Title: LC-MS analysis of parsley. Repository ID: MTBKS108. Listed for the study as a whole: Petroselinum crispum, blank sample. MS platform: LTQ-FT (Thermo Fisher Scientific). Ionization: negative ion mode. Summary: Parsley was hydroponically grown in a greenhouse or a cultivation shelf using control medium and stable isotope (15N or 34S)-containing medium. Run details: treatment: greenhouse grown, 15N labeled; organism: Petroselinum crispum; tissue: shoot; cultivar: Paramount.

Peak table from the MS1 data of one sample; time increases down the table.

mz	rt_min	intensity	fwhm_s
163.0611	5.69	1.9e3	237
299.0557	5.69	1.4e3	221
179.0560	5.69	7.6e2	221
219.0509	6.02	1.9e3	310
1265.9906	6.02	1.2e3	117
293.0456	6.02	5.3e2	221
1381.2063	6.67	7.7e2	78
375.2925	6.67	6.0e2	142
223.0821	6.99	4.6e3	329
353.0874	7.31	1.1e3	143
209.0666	7.31	1.1e3	182
191.0560	7.64	1.5e3	221
1365.9843	7.96	1.4e3	122
227.0772	8.70	2.1e3	310
320.8868	10.22	2.7e3	89
219.0510	15.52	3.3e3	222
512.9823	16.14	2.6e3	93
377.0847	16.14	2.3e3	168
378.9600	16.45	4.3e3	128
377.9521	16.45	2.9e3	112
454.9760	16.76	5.7e3	75
663.0670	16.76	3.4e3	75
563.1451	16.76	2.1e3	93
820.2053	16.76	1.9e3	112
476.9680	17.07	4.7e3	75
607.1715	17.38	2.7e3	130
219.0147	17.38	7.9e2	187
663.1923	17.69	3.9e3	187
689.1182	17.69	3.9e3	149
321.0825	17.69	3.4e3	112
605.1496	17.69	1.8e3	75
359.0978	18.00	3.1e3	112
431.1039	18.00	1.7e3	245
648.1973	18.00	1.4e3	188
309.0945	18.32	3.0e3	113
679.1899	18.32	2.5e3	112
747.1181	18.32	2.4e3	112
295.1032	18.32	1.6e3	94
405.0067	18.63	6.4e3	112
837.2087	18.63	5.0e3	131
203.0199	18.63	4.1e3	131
367.0880	18.63	2.1e3	112
367.0508	18.63	2.0e3	112
441.0897	18.63	1.9e3	131
362.9655	18.63	1.9e3	150
283.0606	18.63	1.1e3	455
427.1616	20.52	5.4e3	57
221.0667	20.52	3.0e3	133
371.1187	20.52	2.7e3	95
267.0722	20.52	1.9e3	676
381.0392	20.52	9.2e2	171
281.0877	20.84	3.5e3	76
411.0764	20.84	1.6e3	114
409.2640	21.15	1.6e3	171
228.0812	21.15	7.1e2	171
208.0549	21.15	6.6e2	305
327.1296	21.46	4.0e3	95
749.0468	21.46	1.8e3	191
339.0927	21.46	1.2e3	171
223.0283	22.09	2.7e3	114
471.1481	22.41	6.3e3	57
427.1086	23.05	5.4e3	115
445.1560	23.70	5.0e3	76
203.0199	23.70	2.3e3	77
648.2064	23.70	2.1e3	267
399.1488	24.02	2.6e3	132
421.0929	24.02	1.6e3	134
429.1243	24.65	5.0e3	76
323.0985	24.65	3.9e3	75
311.0988	24.65	3.7e3	247
283.1035	24.96	6.3e3	75
493.1573	24.96	4.9e3	94
147.0300	24.96	4.7e3	114
505.1205	25.27	5.3e3	204
281.1257	25.58	3.2e3	56
307.1036	25.89	4.3e3	111
765.2406	26.20	5.9e3	74
482.0829	26.20	4.4e3	74
373.1285	26.20	2.4e3	111
237.0804	26.20	2.1e3	258
205.0355	26.51	3.4e3	74
489.1826	26.82	3.7e3	111
393.0814	26.82	3.7e3	92
605.2255	27.12	6.4e3	147
427.1424	27.12	5.2e3	110
537.1825	27.43	5.7e3	147
226.0653	27.43	1.8e3	239
367.1641	28.03	2.8e3	109
321.1189	28.33	4.2e3	128
555.1982	28.64	4.4e3	146
295.1384	29.25	3.4e3	128
393.1396	29.56	3.1e3	254
437.1677	29.56	2.4e3	165
480.1466	30.17	3.9e3	128
402.1129	30.49	4.8e3	110
525.1470	30.77	5.5e3	89
483.1823	30.77	3.2e3	127
219.0512	30.77	2.8e3	217
407.1950	32.27	3.0e3	108
293.0879	32.87	4.9e3	89
163.0611	35.15	4.1e3	335
605.3148	54.37	5.8e3	91
227.0777	54.68	6.5e3	126
163.0615	54.96	5.9e3	108
529.2620	54.96	5.5e3	71
341.1100	55.82	6.3e3	211
609.1469	58.17	5.0e3	300
635.1671	58.17	5.0e3	205
680.1528	58.17	4.9e3	110
899.2452	58.47	3.4e3	185
269.0883	58.47	2.6e3	300
485.2395	58.76	6.2e3	109
182.0751	58.76	3.7e3	187
345.1556	59.08	6.1e3	300
163.0613	59.08	5.6e3	989
1027.2775	60.00	6.4e3	207
736.6720	60.00	5.2e3	171
227.0774	60.00	5.2e3	430
1153.2250	60.30	6.3e3	151
325.1834	60.30	2.4e3	246
607.1553	60.64	4.4e3	543
1071.2634	60.64	3.6e3	116
261.1531	61.28	2.9e3	209
651.1496	61.59	6.5e3	769
192.0597	61.59	2.3e3	191
849.4124	61.93	6.3e3	113
793.1956	62.55	2.8e3	169
815.3679	62.86	6.3e3	75
391.1607	62.86	4.6e3	821
677.2393	62.86	3.6e3	226
594.9621	63.17	1.7e3	375
652.1436	63.48	1.1e3	112
613.3208	64.10	3.5e3	149
451.1397	64.41	6.0e3	75
375.1669	64.41	1.5e3	186
299.0562	64.72	6.0e3	75
419.1900	64.72	1.6e3	506
289.1842	65.03	2.5e3	262
383.1184	65.03	2.3e3	377
283.0612	65.03	2.2e3	752
507.2725	65.97	4.4e3	188
275.1686	65.97	3.6e3	357
387.1140	65.97	2.8e3	809
799.2529	66.60	1.8e3	170
291.0845	66.60	1.7e3	188
377.1838	66.92	1.6e3	132
527.2089	67.23	3.8e3	56
433.1714	67.23	2.3e3	988
269.0884	67.23	1.4e3	394
360.9722	67.23	1.1e3	150
357.2477	67.54	1.5e3	414
711.4934	67.85	1.5e3	113
494.9699	67.85	1.1e3	432
694.9506	68.48	1.1e3	282
595.3168	68.79	2.7e3	169
405.2676	68.79	1.8e3	1007
740.5071	68.79	1.2e3	94
342.1118	68.79	9.8e2	300
1019.4918	69.42	6.3e3	75
1035.5052	69.42	4.4e3	131
727.2410	69.42	2.1e3	94
403.2512	69.42	1.4e3	264
391.2890	69.42	1.1e3	282
289.1841	69.73	3.2e3	207
447.2244	69.73	2.2e3	75
271.1740	69.73	8.4e2	207
341.1620	69.73	7.5e2	169
251.1288	70.05	6.0e3	94
595.3098	70.05	2.0e3	338
1381.2043	70.05	1.8e3	113
371.2250	70.05	9.3e2	188
1265.9698	70.98	1.4e3	94
353.2168	70.98	1.1e3	206
297.1535	71.30	2.5e3	131
823.5209	71.30	2.0e3	319
788.9499	71.30	9.9e2	169
1065.5386	71.61	6.2e3	94
730.9549	71.61	1.3e3	94
346.1599	71.61	1.2e3	357
339.1998	71.61	1.1e3	113
490.1313	71.92	3.8e3	113
492.1266	71.92	2.9e3	282
744.9538	71.92	2.2e3	282
644.9590	72.23	6.3e3	238
784.4453	72.23	3.1e3	131
345.1558	72.55	6.1e3	1740
303.1999	72.55	3.3e3	370
255.2331	72.55	1.8e3	188
337.2066	72.55	1.3e3	127
831.5029	72.86	3.1e3	300
707.2334	73.17	4.1e3	126
430.9736	73.46	3.9e3	1986
449.2671	73.46	3.8e3	294
409.2621	73.73	6.0e3	108
514.1469	74.03	1.6e3	163
480.9704	74.64	4.9e3	1515
481.2558	74.64	2.8e3	144
595.3136	75.27	3.9e3	112
872.4239	75.27	3.2e3	56
182.0755	75.27	1.4e3	243
161.0457	75.58	1.4e3	94
871.4316	75.89	6.5e3	131
553.3173	75.89	5.1e3	131
375.2928	75.89	2.7e3	168
740.5108	75.89	2.7e3	257
736.6847	75.89	2.3e3	356
473.1091	75.89	1.7e3	875
805.5829	76.20	1.4e3	131
719.4791	76.82	1.9e3	131
283.0609	76.82	1.6e3	786
823.5252	77.14	2.8e3	281
383.1183	77.14	1.6e3	393
844.9575	77.14	1.3e3	150
346.1591	77.14	1.1e3	131
830.9326	77.45	1.9e3	168
775.4114	77.45	1.7e3	93
794.9585	77.76	1.7e3	112
944.9458	78.07	2.0e3	168
387.1145	78.07	1.8e3	375
804.4821	78.07	1.8e3	150
520.2154	78.07	1.8e3	262
558.1352	78.07	1.4e3	131
317.2155	78.39	4.3e3	500
757.4025	78.70	2.4e3	206
473.1103	78.70	1.7e3	93
719.4878	79.01	2.1e3	261
255.2330	79.32	6.0e3	93
973.4968	79.93	5.2e3	113
994.9359	79.93	2.2e3	169
712.4888	79.93	1.7e3	225
342.1133	79.93	1.6e3	337
284.0335	79.93	8.5e2	244
780.9488	80.25	1.7e3	206
696.4176	80.25	1.6e3	169
269.1318	80.57	5.1e3	76
667.3639	80.57	2.6e3	187
597.3095	80.57	2.1e3	95
651.1537	80.57	2.1e3	281
558.2997	80.88	2.3e3	169
944.9276	80.88	1.5e3	150
544.9693	80.88	1.1e3	132
564.1440	81.20	2.8e3	188
823.5256	81.20	2.2e3	356
744.9516	81.51	2.9e3	730
844.9466	81.51	1.8e3	206
1044.9323	81.82	1.4e3	187
279.2332	82.13	5.6e3	75
313.2383	82.13	4.2e3	130
331.2312	82.13	4.1e3	130
403.2530	82.13	1.8e3	337
359.2625	82.44	5.2e3	112
375.2932	82.44	5.1e3	74
357.2465	82.44	3.9e3	93
745.4900	82.44	3.7e3	505
281.0701	82.44	3.0e3	75
225.0622	82.44	3.0e3	168
387.1661	82.44	2.9e3	1685
271.2286	82.44	2.8e3	75
687.4851	82.44	2.2e3	337
311.2229	82.44	2.1e3	130
337.1346	82.44	2.0e3	149
207.0515	82.44	1.9e3	93
391.2892	82.44	1.5e3	318
723.4544	82.75	5.3e3	149
804.5109	82.75	2.3e3	168
313.2398	82.75	1.8e3	337
163.0404	83.06	4.1e3	93
894.9335	83.37	2.4e3	130
830.9455	83.37	2.3e3	281
1266.0081	83.37	2.0e3	205
824.5414	84.30	3.0e3	431
445.2114	84.61	1.8e3	132
594.9635	84.61	1.3e3	94
182.0751	84.61	1.2e3	150
383.1190	84.93	1.7e3	338
746.5125	84.93	9.7e2	207
679.1505	85.24	3.2e3	150
447.2436	85.24	1.7e3	169
1366.0005	85.24	1.1e3	132
861.3488	85.56	3.8e3	75
449.2667	85.56	3.7e3	245
728.3953	85.56	3.5e3	283
765.5256	85.56	2.0e3	321
629.3818	85.87	3.9e3	206
249.1864	85.87	1.4e3	113
387.1119	85.87	8.3e2	132
881.4523	86.50	6.6e3	170
975.5111	86.50	3.2e3	151
492.1299	86.50	1.4e3	189
475.3519	86.50	1.2e3	208
690.6470	87.12	2.3e3	245
736.6892	87.12	2.2e3	283
1381.2497	87.12	2.2e3	151
712.5016	87.12	2.0e3	338
341.2526	87.12	1.2e3	283
694.9577	87.44	6.4e3	245
804.5062	87.44	5.9e3	113
787.4484	87.44	5.0e3	226
744.9584	87.44	2.8e3	170
854.5024	87.44	2.8e3	151
930.9287	87.44	1.2e3	226
740.5089	87.76	3.9e3	1129
629.3893	87.76	3.4e3	113
595.3008	87.76	3.3e3	151
454.2706	87.76	1.2e3	170
693.3838	88.07	4.4e3	151
832.5066	88.07	4.1e3	905
719.4864	88.07	2.9e3	1128
383.2797	88.07	2.3e3	114
717.1178	88.07	1.2e3	94
876.9558	88.07	1.1e3	189
346.1586	88.07	1.1e3	434
720.4999	88.07	9.6e2	151
797.4227	88.39	1.8e3	151
767.4276	88.70	3.4e3	151
805.5763	88.70	2.6e3	510
295.2276	88.70	2.0e3	151
607.1637	88.70	1.5e3	189
327.2547	89.02	3.0e3	57
696.4141	89.02	2.6e3	208
855.4883	89.02	2.2e3	227
280.9839	89.02	1.3e3	548
707.4006	89.64	6.4e3	113
483.3314	89.64	7.3e2	75
391.2867	89.64	6.7e2	113
705.4509	89.96	4.9e3	1054
255.2335	90.27	3.7e3	113
737.4201	90.27	2.4e3	132
720.4852	90.27	1.5e3	170
381.2634	90.27	1.1e3	170
801.5468	90.59	2.8e3	189
580.3003	90.59	2.4e3	94
731.9646	90.59	1.4e3	189
671.4750	90.90	2.2e3	189
823.4891	90.90	1.9e3	76
750.9552	90.90	8.8e2	170
811.4455	91.22	6.4e3	113
683.4638	91.22	5.1e3	1241
755.4143	91.22	4.4e3	113
837.4659	91.22	3.9e3	189
475.3463	91.22	1.7e3	321
553.4932	91.22	1.7e3	189
746.5015	91.22	1.5e3	189
257.2140	91.22	7.5e2	246
729.4167	91.53	2.6e3	264
909.4958	91.53	2.1e3	208
679.4258	91.53	1.8e3	113
389.2588	91.85	1.0e3	227
517.2597	91.85	1.0e3	189
686.3820	92.16	5.3e3	94
983.4813	92.16	5.3e3	75
879.4628	92.16	3.1e3	189
513.3112	92.16	2.2e3	132
761.4115	92.16	1.8e3	170
635.3648	92.48	2.4e3	170
855.5123	92.48	2.0e3	95
854.4954	92.48	1.6e3	151
433.1731	92.48	8.8e2	208
881.4927	92.79	4.1e3	132
793.5180	92.79	2.3e3	547
342.1137	92.79	1.4e3	265
865.4966	93.11	6.3e3	114
259.1188	93.11	1.2e3	76
1094.9119	93.42	2.7e3	208
293.1791	93.42	1.3e3	171
750.9666	93.42	9.1e2	114
908.9421	93.42	8.9e2	95
687.4891	93.74	3.2e3	283
695.4071	93.74	2.8e3	189
675.3878	93.74	1.5e3	245
833.5120	93.74	1.2e3	284
507.2755	93.74	1.1e3	151
299.0562	93.74	9.0e2	133
787.4517	94.06	5.2e3	152
994.9453	94.06	4.0e3	208
593.3599	94.06	2.1e3	76
339.2376	94.06	1.2e3	302
787.4439	94.37	3.5e3	152
693.3960	94.37	2.0e3	246
471.2920	94.37	1.2e3	171
880.9437	94.69	2.6e3	435
311.2237	94.69	1.3e3	377
454.2731	94.69	1.0e3	132
755.4173	95.01	5.4e3	208
429.2142	95.01	4.0e3	113
327.2552	95.01	1.2e3	189
315.1457	95.32	8.6e2	170
731.9576	95.64	1.9e3	283
367.2854	95.64	1.8e3	245
720.5003	95.64	1.3e3	396
845.4700	95.95	1.9e3	151
475.3495	95.95	1.6e3	452
615.4080	95.95	1.6e3	227
441.3252	95.95	9.9e2	207
854.4913	96.26	3.5e3	391
717.1291	96.26	1.9e3	340
795.9550	96.26	1.3e3	302
333.1544	96.26	7.9e2	131
1078.7803	96.58	1.4e3	113
312.1721	96.58	1.4e3	377
